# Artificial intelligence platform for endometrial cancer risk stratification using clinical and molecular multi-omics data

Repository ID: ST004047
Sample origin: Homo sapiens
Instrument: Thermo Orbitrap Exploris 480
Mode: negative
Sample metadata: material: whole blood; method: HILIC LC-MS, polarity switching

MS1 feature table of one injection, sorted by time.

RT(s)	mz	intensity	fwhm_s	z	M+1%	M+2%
13	86.025	8.1e5	7	-	-	-
14	118.927	6.0e5	5	-	-	-
16	126.905	7.0e5	13	-	-	-
16	102.020	8.9e5	12	-	-	-
16	72.009	6.3e5	3	-	-	-
18	87.009	8.7e5	4	-	-	-
18	118.927	6.6e5	3	-	-	-
21	192.032	7.9e6	3	-	-	-
21	118.005	7.4e6	3	-	-	-
21	165.021	6.0e6	4	-	-	-
21	80.917	2.3e6	10	-	-	-
22	117.021	3.1e6	2	-	-	-
22	160.957	2.7e6	2	-	-	-
22	229.054	8.8e6	2	-	-	-
22	351.018	7.7e6	5	-	-	-
22	287.023	5.3e6	5	-	-	-
22	119.025	4.8e6	3	-	-	-
22	298.172	4.8e6	2	-	-	-
23	451.070	8.1e6	5	-	-	-
23	421.227	7.8e6	3	-	-	-
23	81.953	7.4e6	5	-	-	-
23	232.995	7.2e6	3	-	-	-
23	349.112	6.2e6	3	-	-	-
23	363.018	4.8e6	3	-	-	-
23	179.883	4.7e6	5	-	-	-
23	171.983	3.4e6	3	-	-	-
24	352.086	7.7e6	3	-	-	-
24	199.881	6.3e6	3	-	-	-
24	218.528	7.6e6	3	-	-	-
25	381.232	6.6e6	3	-	-	-
26	495.278	7.2e6	3	-	-	-
26	580.168	5.8e6	3	-	-	-
26	92.295	5.4e6	3	-	-	-
27	582.183	7.9e6	3	-	-	-
27	759.321	4.6e6	3	-	-	-
27	620.139	3.2e6	3	-	-	-
28	226.978	8.8e6	3	-	-	-
28	242.024	6.8e6	3	-	-	-
28	236.096	6.8e6	4	-	-	-
28	767.386	3.5e6	3	-	-	-
